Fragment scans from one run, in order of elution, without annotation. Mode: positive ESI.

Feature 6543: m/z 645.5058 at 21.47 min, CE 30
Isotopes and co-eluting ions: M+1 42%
645.4964 100
92.0088 79
440.9055 29
204.2586 26
173.0461 25
384.8734 24
62.0891 20

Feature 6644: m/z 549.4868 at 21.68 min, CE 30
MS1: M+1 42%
549.4827 100
95.0851 79
92.0073 79
102.1278 78
92.0134 75
57.0699 70
107.0486 65
71.0854 64
81.0697 53
83.0850 53
85.1007 43
121.1013 43
479.9288 36
97.1008 36
230.2679 34
103.1315 34
109.1012 33
255.1393 33
55.0544 32
69.0695 30
111.0179 28

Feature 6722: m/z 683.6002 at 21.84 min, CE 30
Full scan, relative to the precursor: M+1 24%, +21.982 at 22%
411.3383 100
412.3380 87
387.8367 79
108.9593 73
158.8290 68
100.0446 67
87.1087 66

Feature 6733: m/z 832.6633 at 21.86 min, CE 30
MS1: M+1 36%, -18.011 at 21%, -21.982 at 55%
832.6689 100
92.0097 46
645.6244 14
696.8041 14
745.2239 14
183.1046 14
372.3354 14
66.0544 13
181.1113 12
164.0395 12
94.0628 12
82.0741 11

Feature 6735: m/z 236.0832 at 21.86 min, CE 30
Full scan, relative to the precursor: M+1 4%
236.0835 100
166.1776 8
57.9196 6
103.0792 6
53.0619 5

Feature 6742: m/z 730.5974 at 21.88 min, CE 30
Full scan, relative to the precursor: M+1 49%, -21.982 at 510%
383.3130 100
474.8014 95
358.0810 93
92.0102 85
119.0847 84
71.0490 83
57.0698 75
96.0816 60

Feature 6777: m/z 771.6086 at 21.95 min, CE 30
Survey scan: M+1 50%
771.6032 100
195.0991 40
92.0097 34
600.5985 30
76.9355 30
575.5431 29
467.0897 25
222.8280 24
71.0523 21

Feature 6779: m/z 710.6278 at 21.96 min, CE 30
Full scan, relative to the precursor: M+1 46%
74.0962 100
57.0700 5

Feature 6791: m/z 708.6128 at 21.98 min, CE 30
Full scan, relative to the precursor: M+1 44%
92.0100 100
130.9306 83
305.3487 76
296.9485 73
103.0340 72
68.0128 62

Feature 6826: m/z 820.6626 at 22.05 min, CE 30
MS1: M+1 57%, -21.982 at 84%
820.6533 100
302.9930 10
696.7803 9
95.0855 8

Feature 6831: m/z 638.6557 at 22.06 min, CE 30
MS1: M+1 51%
310.3086 100
309.3259 38
327.3355 32
593.5921 10
102.1273 6

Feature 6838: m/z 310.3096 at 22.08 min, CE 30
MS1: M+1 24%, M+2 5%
310.3068 100
92.0121 38
240.9658 15
89.0528 14

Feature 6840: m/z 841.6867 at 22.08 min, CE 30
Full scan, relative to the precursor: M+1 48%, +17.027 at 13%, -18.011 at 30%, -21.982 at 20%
841.6886 100
587.4662 79
184.0733 77
694.7422 56
273.2413 42

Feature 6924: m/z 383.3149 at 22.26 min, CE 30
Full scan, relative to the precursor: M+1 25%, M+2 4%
71.0490 100
383.3174 81
71.0854 57
109.1010 44
57.0700 39
354.8835 26
246.0386 25

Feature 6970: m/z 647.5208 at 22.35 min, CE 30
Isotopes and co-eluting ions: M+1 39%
647.5258 100
92.0079 24
391.2797 22
369.2978 20
551.5024 17
92.0139 14
81.0694 12
71.0854 11
95.0851 10
278.2494 9
546.2521 9
354.7018 9
465.8133 9
57.0699 8
207.8490 8
71.9469 7
67.0543 7
59.8865 6

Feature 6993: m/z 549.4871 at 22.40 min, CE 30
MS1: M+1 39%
549.4817 100
81.0697 73
95.0854 71
57.0699 70
71.0853 60
83.0854 57
85.1008 49
69.0697 49
109.1011 39
92.0085 37
67.0541 34
121.1007 27
97.1009 27
55.0542 19
93.0364 19
102.1274 18
135.1169 18
123.1161 17
93.0697 15
237.2198 14
107.0848 14
137.1329 13
239.2371 12
111.1161 11
139.0390 11
311.8046 11
469.9557 11
50.9703 10

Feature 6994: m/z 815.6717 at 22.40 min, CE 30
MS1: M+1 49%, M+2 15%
184.0727 100
815.6744 28
86.0960 7
267.1921 6
559.4280 5
265.2721 5
266.2751 5
406.3249 4
549.4864 4

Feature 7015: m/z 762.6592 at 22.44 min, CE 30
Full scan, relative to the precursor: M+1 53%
92.0094 100
452.0143 93
88.9160 75
58.9753 62

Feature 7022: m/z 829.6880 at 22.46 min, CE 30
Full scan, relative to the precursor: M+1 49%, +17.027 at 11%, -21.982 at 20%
829.6821 100
596.4529 36
118.1399 34
260.8643 31
92.8661 30

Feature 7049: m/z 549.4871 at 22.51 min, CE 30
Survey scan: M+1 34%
92.0093 100
57.0698 96
95.0851 76
549.4824 68
71.0853 67
81.0694 56
69.0697 55
83.0854 55
97.1008 51
102.1277 43
88.1116 43
354.6735 42
93.0365 41
475.7710 34
483.8618 32
135.1167 30
321.9757 30
189.9117 30
123.1168 30
85.1006 29
454.2176 29
67.0541 28

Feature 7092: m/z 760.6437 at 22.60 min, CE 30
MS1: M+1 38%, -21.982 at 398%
95.0851 100
489.3930 98
81.0697 91
184.0720 74
69.0697 71
603.7723 69
345.7867 68
459.5427 64
260.1181 56
97.1017 53
120.9820 48
67.0543 47
79.0537 46

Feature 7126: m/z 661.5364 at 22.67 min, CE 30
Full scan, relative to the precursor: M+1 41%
661.5305 100
405.2971 33
92.0115 33
383.3141 32
551.5021 19
57.0698 16
573.4821 15
95.0851 13
484.1283 13
109.1003 12
453.2921 11
351.9686 11
259.1164 10
322.0411 10
71.0849 9

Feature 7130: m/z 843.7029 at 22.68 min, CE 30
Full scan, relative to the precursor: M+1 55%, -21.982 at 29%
843.6958 100
587.4627 21
92.0084 21
295.2238 15
589.4767 10
549.4872 10
95.0851 9
111.1162 8
121.1013 8
542.8139 8
411.8508 7
85.1005 7
92.8872 7
805.1414 7
121.0704 7
69.0697 6
113.9721 6

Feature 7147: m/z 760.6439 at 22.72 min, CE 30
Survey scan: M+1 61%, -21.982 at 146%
92.0121 100
95.0851 92
81.0697 66
483.8365 60
547.4714 59
69.0700 57
121.1013 57
660.1397 45
489.3899 42
67.0539 41
224.9341 40
109.1002 39
107.0849 39
346.6594 38
307.1170 37
422.9187 37
186.9799 36
226.9011 34
83.0852 34
184.0732 33
97.1013 33
226.9247 33

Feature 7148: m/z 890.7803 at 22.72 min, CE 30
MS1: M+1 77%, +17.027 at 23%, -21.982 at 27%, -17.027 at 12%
601.5140 100
95.0854 95
209.1049 89
575.5042 87
92.0085 82
121.1010 79
123.9743 72

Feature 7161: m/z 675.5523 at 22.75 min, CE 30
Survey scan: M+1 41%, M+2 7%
675.5455 100
92.0071 45
397.3279 34
71.0854 31
92.0129 30
207.9570 22
295.2521 21
95.0855 20

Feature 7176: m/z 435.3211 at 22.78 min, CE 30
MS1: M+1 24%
282.3305 100
92.0086 88
242.7348 87
103.1432 84
195.8428 76

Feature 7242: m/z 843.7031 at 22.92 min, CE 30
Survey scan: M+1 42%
843.6970 100
92.0083 62
587.4649 39
69.0696 21
112.8737 16

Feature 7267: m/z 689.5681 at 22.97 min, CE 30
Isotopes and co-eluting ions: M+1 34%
689.5621 100
194.9104 27
623.9115 25
606.6749 25
92.0092 23
102.8907 23
225.1200 20
72.9982 20

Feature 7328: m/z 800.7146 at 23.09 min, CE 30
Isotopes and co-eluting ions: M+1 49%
102.1276 100
92.0101 7

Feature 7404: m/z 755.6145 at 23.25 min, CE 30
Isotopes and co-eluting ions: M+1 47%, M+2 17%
755.6096 100
88.1116 27
74.0963 25
95.0851 24
92.0088 19
479.4099 19
109.1006 16
71.0854 15
83.0853 14
57.0699 13
67.0540 13
69.0695 10
202.0422 10
143.8755 10
173.1175 10
135.0060 9
211.0922 9

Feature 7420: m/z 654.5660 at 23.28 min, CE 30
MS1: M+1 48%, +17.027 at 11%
92.0122 100
92.0063 54
236.9193 34
55.0745 30
195.0191 30
88.1122 29

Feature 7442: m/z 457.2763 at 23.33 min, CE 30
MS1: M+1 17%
92.0081 100
203.6862 79
330.4766 79
86.9496 67
70.9189 67
112.3093 67
63.3662 62
56.5706 61
66.4867 60

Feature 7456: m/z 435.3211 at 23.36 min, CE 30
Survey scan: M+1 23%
198.0313 100
205.0175 100
90.9775 93
304.1173 92

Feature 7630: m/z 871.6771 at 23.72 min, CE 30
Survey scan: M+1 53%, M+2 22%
92.0086 100
871.6844 55
419.8751 27
97.1012 25
121.1476 24
239.2406 22

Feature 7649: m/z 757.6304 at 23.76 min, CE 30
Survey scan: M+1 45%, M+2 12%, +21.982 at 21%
757.6229 100
92.0080 27
95.0854 26
109.1004 18
557.4473 16
694.5790 14
403.3774 14
621.4424 14
135.1163 13
81.0701 13
57.0696 12
121.1007 11

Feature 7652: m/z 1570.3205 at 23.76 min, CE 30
810.6623 100
809.6559 92
783.6411 67
784.6506 61
411.6913 13
386.2545 12
255.9350 12
239.4550 11
264.7628 11
196.7426 10
119.8064 7

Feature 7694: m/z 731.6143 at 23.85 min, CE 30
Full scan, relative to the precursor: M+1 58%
731.6096 100
92.0096 74
365.8038 69
52.0064 45

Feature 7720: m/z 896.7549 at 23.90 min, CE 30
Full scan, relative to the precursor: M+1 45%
109.1010 100
95.0851 80
67.0541 78
81.0694 73
83.0850 49
385.4585 41
419.9157 40
223.7422 40
261.2437 39
508.7684 39
366.1911 38
696.3678 38
576.7108 38
424.4336 36
232.1348 34
107.0856 33

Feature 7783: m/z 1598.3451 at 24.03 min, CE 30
823.6732 100
824.6772 99
797.6636 66
798.6690 62
569.4567 21
547.4711 21
548.4759 13
1200.9482 11
543.4420 11
872.7243 10
1379.6437 10
570.4575 10
521.4514 8
487.9044 8
360.9267 7
360.8802 7
195.2059 6
121.1007 6
226.3173 6
157.1758 6
135.1158 5

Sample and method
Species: Mus musculus
Mass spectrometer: Thermo Q Exactive Orbitrap
Preparation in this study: Modified Folch extraction (methanol/chloroform/water 5:5:2) with internal standards; UHPLC on Accucore C30 column, Q Exactive Orbitrap, positive mode, full MS 200-2000 m/z with data-dependent MS2.
This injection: time: 96 h; genotype: wild type; strain: 3T3-L1; material: differentiated adipocytes (cultured cells); dose: 100 uM; treatment: even-chain fatty acid mix (FA 16:0, FA 16:1(9Z))
Title: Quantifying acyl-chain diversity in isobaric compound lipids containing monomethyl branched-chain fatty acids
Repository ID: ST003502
